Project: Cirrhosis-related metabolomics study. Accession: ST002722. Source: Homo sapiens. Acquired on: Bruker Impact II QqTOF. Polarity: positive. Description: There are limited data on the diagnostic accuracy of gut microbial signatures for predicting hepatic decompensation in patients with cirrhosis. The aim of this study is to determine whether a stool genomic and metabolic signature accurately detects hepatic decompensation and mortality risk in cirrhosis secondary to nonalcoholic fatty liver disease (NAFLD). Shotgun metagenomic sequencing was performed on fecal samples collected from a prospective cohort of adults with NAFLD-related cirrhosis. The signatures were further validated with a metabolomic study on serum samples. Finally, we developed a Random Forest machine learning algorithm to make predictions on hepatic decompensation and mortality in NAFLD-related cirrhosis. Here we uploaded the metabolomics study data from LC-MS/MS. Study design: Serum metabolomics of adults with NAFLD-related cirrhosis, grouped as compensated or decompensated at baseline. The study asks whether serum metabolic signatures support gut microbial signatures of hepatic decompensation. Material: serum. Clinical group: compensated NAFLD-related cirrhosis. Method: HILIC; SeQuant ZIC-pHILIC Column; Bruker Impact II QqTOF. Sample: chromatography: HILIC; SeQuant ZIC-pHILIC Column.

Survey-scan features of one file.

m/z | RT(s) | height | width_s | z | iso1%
763.195 | 245 | 1.0e3 | 32 | - | -
670.468 | 245 | 9.4e2 | 41 | - | -
728.841 | 245 | 8.9e2 | 41 | - | -
757.863 | 245 | 8.0e2 | 24 | - | -
809.565 | 248 | 2.6e3 | 36 | - | -
230.083 | 248 | 2.3e3 | 21 | - | -
786.149 | 248 | 2.1e3 | 68 | - | -
800.561 | 248 | 2.0e3 | 42 | - | -
786.350 | 248 | 1.9e3 | 50 | - | -
745.326 | 248 | 1.8e3 | 97 | - | -
759.734 | 248 | 1.8e3 | 85 | - | -
829.981 | 248 | 1.8e3 | 65 | - | -
803.760 | 248 | 1.7e3 | 62 | - | -
797.959 | 248 | 1.7e3 | 45 | - | -
806.961 | 248 | 1.7e3 | 62 | - | -
795.354 | 248 | 1.7e3 | 83 | - | -
782.565 | 248 | 1.6e3 | 27 | - | -
826.778 | 248 | 1.6e3 | 53 | - | -
432.311 | 248 | 1.6e3 | 24 | - | -
794.754 | 248 | 1.6e3 | 42 | - | -
833.580 | 248 | 1.5e3 | 41 | - | -
743.518 | 248 | 1.5e3 | 65 | - | -
798.155 | 248 | 1.5e3 | 59 | - | -
809.365 | 248 | 1.5e3 | 91 | - | -
689.304 | 248 | 1.4e3 | 12 | - | -
841.387 | 248 | 1.4e3 | 33 | - | -
760.696 | 248 | 1.3e3 | 18 | - | -
882.615 | 248 | 1.3e3 | 97 | - | -
807.158 | 248 | 1.2e3 | 56 | - | -
873.811 | 248 | 1.2e3 | 30 | - | -
785.541 | 248 | 1.2e3 | 15 | - | -
699.823 | 248 | 1.2e3 | 56 | - | -
856.199 | 248 | 1.1e3 | 62 | - | -
885.602 | 248 | 1.1e3 | 18 | - | -
766.335 | 248 | 1.1e3 | 74 | - | -
800.363 | 248 | 1.1e3 | 68 | - | -
737.112 | 248 | 1.1e3 | 65 | - | -
868.406 | 248 | 1.0e3 | 36 | - | -
697.154 | 248 | 1.0e3 | 27 | - | -
753.023 | 248 | 9.4e2 | 68 | 2 | 147
820.773 | 248 | 8.1e2 | 24 | - | -
860.568 | 251 | 2.0e3 | 21 | 1 | 77
792.550 | 251 | 2.0e3 | 83 | - | -
716.502 | 251 | 2.0e3 | 71 | - | -
812.566 | 251 | 1.9e3 | 48 | - | -
783.743 | 251 | 1.9e3 | 42 | - | -
823.975 | 251 | 1.8e3 | 51 | - | -
841.787 | 251 | 1.8e3 | 36 | - | -
791.954 | 251 | 1.8e3 | 112 | - | -
801.157 | 251 | 1.7e3 | 48 | - | -
792.352 | 251 | 1.7e3 | 54 | - | -
795.153 | 251 | 1.6e3 | 45 | - | -
833.378 | 251 | 1.6e3 | 27 | - | -
879.613 | 251 | 1.6e3 | 47 | - | -
847.987 | 251 | 1.6e3 | 33 | - | -
829.576 | 251 | 1.6e3 | 53 | - | -
838.584 | 251 | 1.6e3 | 65 | - | -
832.782 | 251 | 1.6e3 | 68 | - | -
724.006 | 251 | 1.5e3 | 62 | - | -
884.567 | 251 | 1.5e3 | 24 | - | -
736.343 | 251 | 1.5e3 | 30 | - | -
827.375 | 251 | 1.4e3 | 47 | - | -
765.343 | 251 | 1.4e3 | 97 | - | -
859.598 | 251 | 1.4e3 | 56 | - | -
850.789 | 251 | 1.3e3 | 33 | - | -
782.948 | 251 | 1.3e3 | 89 | - | -
856.395 | 251 | 1.3e3 | 36 | - | -
775.139 | 251 | 1.3e3 | 47 | - | -
714.496 | 251 | 1.2e3 | 71 | - | -
868.003 | 251 | 1.2e3 | 42 | - | -
814.066 | 251 | 1.2e3 | 36 | - | -
908.628 | 251 | 1.1e3 | 56 | - | -
897.420 | 251 | 1.1e3 | 24 | - | -
801.552 | 251 | 1.1e3 | 65 | - | -
733.843 | 251 | 1.1e3 | 74 | - | -
745.921 | 251 | 1.0e3 | 24 | - | -
927.142 | 251 | 1.0e3 | 30 | - | -
967.671 | 251 | 1.0e3 | 21 | - | -
755.696 | 251 | 9.9e2 | 27 | 3 | 99
694.652 | 251 | 9.6e2 | 15 | - | -
890.623 | 251 | 9.5e2 | 21 | - | -
865.400 | 251 | 9.3e2 | 45 | - | -
877.208 | 251 | 8.8e2 | 30 | - | -
916.633 | 251 | 8.3e2 | 21 | - | -
800.957 | 254 | 2.5e3 | 62 | - | -
812.366 | 254 | 2.1e3 | 27 | - | -
782.553 | 254 | 2.0e3 | 39 | - | -
731.508 | 254 | 1.9e3 | 48 | - | -
847.586 | 254 | 1.9e3 | 30 | - | -
841.589 | 254 | 1.9e3 | 54 | - | -
783.546 | 254 | 1.8e3 | 59 | - | -
821.371 | 254 | 1.8e3 | 39 | - | -
809.764 | 254 | 1.8e3 | 50 | - | -
815.366 | 254 | 1.8e3 | 33 | - | -
818.372 | 254 | 1.8e3 | 45 | - | -
797.757 | 254 | 1.8e3 | 59 | - | -
824.375 | 254 | 1.7e3 | 56 | - | -
894.621 | 254 | 1.7e3 | 59 | - | -
832.982 | 254 | 1.7e3 | 59 | - | -
794.956 | 254 | 1.7e3 | 77 | - | -
830.179 | 254 | 1.7e3 | 54 | - | -
765.935 | 254 | 1.7e3 | 80 | - | -
800.761 | 254 | 1.6e3 | 74 | - | -
862.593 | 254 | 1.6e3 | 36 | - | -
815.763 | 254 | 1.6e3 | 24 | - | -
804.159 | 254 | 1.6e3 | 51 | - | -
757.331 | 254 | 1.6e3 | 95 | - | -
785.950 | 254 | 1.5e3 | 100 | - | -
818.170 | 254 | 1.5e3 | 36 | - | -
769.135 | 254 | 1.5e3 | 62 | - | -
865.002 | 254 | 1.5e3 | 30 | - | -
780.745 | 254 | 1.5e3 | 62 | - | -
817.971 | 254 | 1.5e3 | 42 | 1 | 72
754.328 | 254 | 1.5e3 | 100 | - | -
745.716 | 254 | 1.5e3 | 21 | - | -
730.911 | 254 | 1.5e3 | 59 | - | -
870.605 | 254 | 1.5e3 | 21 | - | -
798.548 | 254 | 1.4e3 | 33 | - | -
788.753 | 254 | 1.4e3 | 62 | - | -
838.783 | 254 | 1.4e3 | 50 | - | -
853.193 | 254 | 1.4e3 | 24 | - | -
820.975 | 254 | 1.4e3 | 83 | - | -
833.179 | 254 | 1.3e3 | 54 | - | -
839.181 | 254 | 1.3e3 | 42 | - | -
861.998 | 254 | 1.3e3 | 21 | - | -
872.604 | 254 | 1.2e3 | 50 | - | -
844.985 | 254 | 1.2e3 | 53 | - | -
792.755 | 254 | 1.2e3 | 24 | - | -
836.378 | 254 | 1.2e3 | 42 | - | -
859.400 | 254 | 1.2e3 | 50 | - | -
694.489 | 254 | 1.2e3 | 56 | - | -
850.393 | 254 | 1.2e3 | 65 | - | -
879.809 | 254 | 1.2e3 | 21 | - | -
723.839 | 254 | 1.2e3 | 21 | - | -
814.971 | 254 | 1.2e3 | 44 | - | -
785.754 | 254 | 1.2e3 | 56 | - | -
739.917 | 254 | 1.2e3 | 80 | - | -
880.011 | 254 | 1.2e3 | 24 | - | -
763.033 | 254 | 1.2e3 | 33 | - | -
729.011 | 254 | 1.2e3 | 33 | - | -
733.707 | 254 | 1.1e3 | 42 | - | -
862.204 | 254 | 1.1e3 | 30 | - | -
775.041 | 254 | 1.1e3 | 18 | 2 | 104
810.161 | 254 | 1.1e3 | 65 | - | -
824.773 | 254 | 1.1e3 | 36 | - | -
839.385 | 254 | 1.0e3 | 30 | - | -
871.004 | 254 | 1.0e3 | 21 | - | -
778.138 | 254 | 1.0e3 | 54 | - | -
850.991 | 254 | 1.0e3 | 30 | - | -
822.562 | 254 | 9.9e2 | 21 | - | -
847.194 | 254 | 9.8e2 | 33 | - | -
736.180 | 254 | 9.8e2 | 50 | - | -
853.791 | 254 | 9.7e2 | 27 | - | -
871.201 | 254 | 9.6e2 | 30 | - | -
937.650 | 254 | 9.2e2 | 18 | - | -
815.566 | 257 | 2.1e3 | 45 | - | -
109.076 | 257 | 2.1e3 | 24 | - | -
784.580 | 257 | 2.0e3 | 15 | - | -
812.764 | 257 | 2.0e3 | 36 | - | -
815.169 | 257 | 2.0e3 | 42 | - | -
789.351 | 257 | 1.9e3 | 56 | - | -
763.526 | 257 | 1.9e3 | 42 | - | -
762.736 | 257 | 1.8e3 | 89 | - | -
835.982 | 257 | 1.8e3 | 39 | - | -
818.569 | 257 | 1.8e3 | 65 | - | -
771.933 | 257 | 1.8e3 | 12 | - | -
754.127 | 257 | 1.8e3 | 124 | - | -
818.770 | 257 | 1.7e3 | 62 | - | -
876.610 | 257 | 1.7e3 | 24 | - | -
786.547 | 257 | 1.7e3 | 83 | - | -
780.147 | 257 | 1.7e3 | 68 | - | -
763.133 | 257 | 1.6e3 | 59 | - | -
839.580 | 257 | 1.6e3 | 45 | - | -
809.959 | 257 | 1.6e3 | 39 | - | -
786.596 | 257 | 1.6e3 | 12 | - | -
835.783 | 257 | 1.6e3 | 68 | - | -
824.175 | 257 | 1.6e3 | 68 | - | -
812.168 | 257 | 1.5e3 | 56 | - | -
844.390 | 257 | 1.5e3 | 65 | - | -
853.594 | 257 | 1.5e3 | 18 | - | -
756.525 | 257 | 1.5e3 | 65 | - | -
923.638 | 257 | 1.4e3 | 59 | - | -
812.964 | 257 | 1.4e3 | 48 | - | -
853.395 | 257 | 1.4e3 | 38 | - | -
786.748 | 257 | 1.4e3 | 71 | - | -
798.355 | 257 | 1.4e3 | 48 | - | -
847.393 | 257 | 1.4e3 | 42 | - | -
856.595 | 257 | 1.3e3 | 56 | - | -
838.985 | 257 | 1.3e3 | 71 | - | -
842.185 | 257 | 1.3e3 | 39 | - | -
726.343 | 257 | 1.3e3 | 50 | - | -
772.534 | 257 | 1.3e3 | 27 | - | -
836.177 | 257 | 1.3e3 | 39 | - | -
841.985 | 257 | 1.3e3 | 53 | - | -
704.326 | 257 | 1.2e3 | 33 | - | -
815.964 | 257 | 1.2e3 | 48 | - | -
751.724 | 257 | 1.2e3 | 77 | - | -
901.627 | 257 | 1.2e3 | 27 | - | -
829.780 | 257 | 1.1e3 | 56 | - | -
882.416 | 257 | 1.1e3 | 27 | - | -
858.598 | 257 | 1.1e3 | 39 | - | -
711.499 | 257 | 1.1e3 | 50 | 3 | 94
687.651 | 257 | 1.0e3 | 24 | - | -
786.941 | 257 | 9.9e2 | 15 | - | -
888.612 | 257 | 9.9e2 | 21 | - | -
754.728 | 257 | 9.9e2 | 62 | - | -
877.009 | 257 | 9.8e2 | 21 | - | -
736.317 | 257 | 9.8e2 | 21 | - | -
859.798 | 257 | 9.5e2 | 24 | - | -
870.807 | 260 | 1.4e3 | 36 | - | -
850.194 | 260 | 1.2e3 | 21 | - | -
991.567 | 266 | 1.1e3 | 20 | - | -
841.456 | 269 | 2.3e3 | 21 | 1 | 57
554.392 | 269 | 2.0e3 | 20 | 1 | 37
496.631 | 269 | 1.4e3 | 26 | - | -
745.691 | 272 | 5.4e2 | 21 | - | -
856.790 | 272 | 5.2e2 | 35 | - | -
267.145 | 275 | 1.5e3 | 20 | - | -
719.333 | 275 | 7.6e2 | 23 | - | -
104.107 | 275 | 7.5e2 | 23 | - | -
284.170 | 275 | 6.5e2 | 20 | - | -
726.847 | 275 | 6.2e2 | 23 | - | -
697.488 | 275 | 5.9e2 | 15 | - | -
734.007 | 275 | 5.8e2 | 12 | - | -
794.559 | 275 | 5.5e2 | 12 | - | -
125.070 | 278 | 1.1e3 | 52 | - | -
731.171 | 278 | 4.7e2 | 17 | - | -
963.645 | 281 | 2.2e3 | 29 | 1 | 61
146.059 | 281 | 1.0e3 | 23 | - | -
314.182 | 281 | 8.6e2 | 17 | - | -
409.237 | 281 | 6.8e2 | 32 | - | -
199.059 | 281 | 6.8e2 | 17 | - | -
679.981 | 281 | 5.8e2 | 12 | - | -
86.060 | 284 | 2.0e3 | 44 | - | -
712.001 | 284 | 7.2e2 | 23 | - | -
956.598 | 287 | 1.1e3 | 53 | 1 | 80
943.634 | 287 | 8.6e2 | 17 | - | -
508.338 | 287 | 8.0e2 | 29 | - | -
689.819 | 287 | 6.9e2 | 20 | - | -
168.101 | 287 | 6.5e2 | 20 | - | -
438.270 | 287 | 6.5e2 | 20 | - | -
771.339 | 287 | 5.7e2 | 26 | - | -
931.596 | 289 | 2.0e3 | 20 | - | -
954.583 | 289 | 1.5e3 | 49 | - | -
419.255 | 289 | 1.0e3 | 44 | - | -
959.620 | 289 | 8.2e2 | 20 | - | -
72.081 | 289 | 7.1e2 | 15 | - | -
448.307 | 289 | 6.9e2 | 26 | - | -
909.619 | 289 | 6.8e2 | 23 | - | -
754.527 | 289 | 5.9e2 | 26 | - | -
220.118 | 292 | 1.9e3 | 20 | - | -
933.602 | 292 | 1.7e3 | 49 | - | -
193.106 | 292 | 1.4e3 | 20 | - | -
125.095 | 292 | 1.2e3 | 38 | - | -
935.616 | 292 | 1.1e3 | 38 | 1 | 59
908.589 | 292 | 9.7e2 | 49 | - | -
584.335 | 292 | 9.4e2 | 35 | - | -
609.398 | 292 | 6.3e2 | 38 | - | -
131.117 | 295 | 1.7e3 | 65 | - | -
454.293 | 295 | 1.6e3 | 55 | 1 | 46
745.850 | 295 | 9.6e2 | 23 | - | -
633.256 | 295 | 8.7e2 | 23 | - | -
154.031 | 298 | 1.4e3 | 17 | - | -
955.588 | 298 | 1.1e3 | 44 | - | -
412.256 | 298 | 9.2e2 | 44 | - | -
777.536 | 298 | 9.0e2 | 41 | - | -
701.992 | 298 | 8.0e2 | 17 | - | -
736.015 | 298 | 8.0e2 | 38 | 3 | 103
944.635 | 298 | 7.5e2 | 17 | - | -
530.280 | 298 | 7.0e2 | 12 | - | -
753.189 | 298 | 7.0e2 | 23 | - | -
961.639 | 298 | 6.0e2 | 38 | - | -
547.305 | 301 | 1.6e3 | 20 | - | -
142.085 | 301 | 1.3e3 | 23 | - | -
583.323 | 301 | 1.0e3 | 41 | - | -
904.570 | 301 | 1.0e3 | 44 | - | -
727.508 | 301 | 6.4e2 | 23 | - | -
698.488 | 301 | 5.6e2 | 23 | - | -
1004.572 | 304 | 1.2e3 | 26 | - | -
313.274 | 304 | 9.8e2 | 32 | - | -
456.309 | 304 | 6.8e2 | 15 | - | -
680.310 | 304 | 6.8e2 | 29 | - | -
253.127 | 307 | 2.2e3 | 15 | - | -
601.335 | 307 | 1.7e3 | 53 | - | -
585.263 | 307 | 1.1e3 | 35 | - | -
753.029 | 307 | 8.7e2 | 23 | - | -
815.960 | 307 | 8.1e2 | 26 | - | -
731.006 | 307 | 7.9e2 | 32 | - | -
704.825 | 307 | 7.3e2 | 26 | - | -
773.044 | 307 | 7.1e2 | 20 | - | -
743.855 | 307 | 7.1e2 | 20 | - | -
697.156 | 310 | 9.8e2 | 44 | - | -
711.830 | 310 | 7.5e2 | 44 | - | -
695.154 | 310 | 6.2e2 | 15 | - | -
812.373 | 313 | 9.2e2 | 44 | - | -
804.161 | 313 | 8.7e2 | 38 | - | -
800.567 | 313 | 8.6e2 | 23 | - | -
721.836 | 313 | 8.6e2 | 32 | - | -
137.070 | 313 | 7.1e2 | 32 | - | -
683.255 | 316 | 2.4e3 | 23 | 1 | 37
765.533 | 316 | 1.6e3 | 50 | - | -
741.183 | 316 | 1.3e3 | 38 | - | -
582.246 | 316 | 1.3e3 | 38 | - | -
120.044 | 316 | 1.3e3 | 12 | - | -
756.025 | 316 | 1.1e3 | 41 | - | -
782.380 | 316 | 9.5e2 | 33 | - | -
753.355 | 316 | 9.3e2 | 29 | - | -
716.667 | 316 | 9.1e2 | 29 | - | -
190.048 | 319 | 1.9e3 | 18 | - | -
838.582 | 319 | 1.6e3 | 41 | - | -
581.240 | 319 | 1.6e3 | 44 | - | -
137.095 | 319 | 1.5e3 | 23 | - | -
784.881 | 319 | 1.4e3 | 26 | - | -
797.055 | 319 | 1.3e3 | 27 | - | -
763.030 | 319 | 1.2e3 | 41 | - | -
680.477 | 319 | 1.1e3 | 52 | - | -
746.514 | 319 | 1.1e3 | 35 | - | -
728.674 | 319 | 9.4e2 | 23 | - | -
114.066 | 322 | 2.4e3 | 61 | - | -
973.680 | 322 | 2.3e3 | 24 | 1 | 63
467.347 | 322 | 2.1e3 | 18 | - | -
704.492 | 322 | 1.7e3 | 50 | - | -
804.555 | 322 | 1.6e3 | 41 | - | -
899.630 | 322 | 1.4e3 | 15 | - | -
750.524 | 322 | 1.4e3 | 47 | 3 | 94
760.694 | 322 | 1.3e3 | 30 | - | -
971.674 | 322 | 1.3e3 | 39 | - | -
709.493 | 322 | 1.2e3 | 24 | - | -
767.532 | 322 | 1.2e3 | 50 | 3 | 96
738.677 | 322 | 1.2e3 | 29 | 3 | 82
839.184 | 322 | 1.0e3 | 24 | - | -
836.183 | 322 | 1.0e3 | 41 | - | -
779.877 | 322 | 1.0e3 | 24 | 3 | 87
433.316 | 322 | 1.0e3 | 23 | - | -
770.210 | 322 | 9.4e2 | 27 | - | -
891.815 | 322 | 9.3e2 | 41 | - | -
850.991 | 322 | 9.2e2 | 38 | - | -
743.189 | 322 | 9.1e2 | 24 | - | -
432.311 | 325 | 2.1e3 | 44 | - | -
149.070 | 325 | 2.0e3 | 12 | - | -
132.101 | 325 | 1.6e3 | 50 | - | -
900.629 | 325 | 1.5e3 | 21 | - | -
786.550 | 325 | 1.4e3 | 18 | - | -
865.395 | 325 | 1.3e3 | 27 | - | -
726.507 | 325 | 1.2e3 | 44 | - | -
809.389 | 325 | 1.2e3 | 32 | - | -
814.567 | 325 | 1.2e3 | 24 | - | -
860.576 | 325 | 1.2e3 | 21 | - | -
716.500 | 325 | 1.2e3 | 61 | 3 | 76
891.220 | 325 | 1.2e3 | 21 | - | -
850.792 | 325 | 1.2e3 | 44 | - | -
871.403 | 325 | 1.1e3 | 50 | - | -
804.516 | 325 | 1.1e3 | 32 | - | -
826.568 | 325 | 1.1e3 | 30 | - | -
777.942 | 325 | 1.1e3 | 53 | - | -
800.556 | 325 | 1.1e3 | 35 | - | -
883.210 | 325 | 1.1e3 | 24 | - | -
827.773 | 325 | 1.1e3 | 18 | - | -
748.363 | 325 | 1.1e3 | 35 | - | -
726.672 | 325 | 1.0e3 | 38 | - | -
870.603 | 325 | 1.0e3 | 27 | - | -
844.982 | 325 | 1.0e3 | 35 | - | -
801.359 | 325 | 1.0e3 | 29 | - | -
748.190 | 325 | 1.0e3 | 38 | - | -
789.720 | 325 | 1.0e3 | 44 | 3 | 106
777.715 | 325 | 9.9e2 | 33 | - | -
775.212 | 325 | 9.5e2 | 24 | - | -
765.203 | 325 | 9.3e2 | 47 | - | -
767.697 | 325 | 9.3e2 | 27 | 3 | 126
724.334 | 325 | 9.2e2 | 30 | - | -
811.732 | 325 | 9.1e2 | 41 | 3 | 117
769.533 | 325 | 8.9e2 | 21 | - | -
847.386 | 325 | 8.8e2 | 21 | - | -
806.563 | 328 | 2.5e3 | 21 | 2 | 65
760.527 | 328 | 2.0e3 | 38 | - | -
814.456 | 328 | 1.8e3 | 21 | 1 | 63
821.568 | 328 | 1.8e3 | 33 | - | -
772.537 | 328 | 1.8e3 | 33 | 2 | 56
787.547 | 328 | 1.7e3 | 30 | 3 | 86
818.568 | 328 | 1.7e3 | 24 | 2 | 65
827.379 | 328 | 1.6e3 | 18 | - | -
844.789 | 328 | 1.6e3 | 21 | - | -
228.195 | 328 | 1.5e3 | 50 | - | -
815.765 | 328 | 1.5e3 | 24 | - | -
733.514 | 328 | 1.5e3 | 47 | 3 | 100
755.527 | 328 | 1.5e3 | 27 | 3 | 81
765.368 | 328 | 1.5e3 | 27 | 2 | 89
745.855 | 328 | 1.4e3 | 33 | 3 | 84
758.189 | 328 | 1.4e3 | 38 | - | -
841.583 | 328 | 1.4e3 | 29 | 1 | 59
736.347 | 328 | 1.4e3 | 21 | - | -
770.698 | 328 | 1.4e3 | 21 | - | -
811.897 | 328 | 1.3e3 | 27 | - | -
923.639 | 328 | 1.3e3 | 24 | - | -
753.524 | 328 | 1.3e3 | 44 | - | -
798.556 | 328 | 1.3e3 | 36 | - | -
888.611 | 328 | 1.3e3 | 27 | - | -
859.597 | 328 | 1.3e3 | 30 | - | -
799.719 | 328 | 1.3e3 | 18 | - | -
865.598 | 328 | 1.3e3 | 38 | - | -
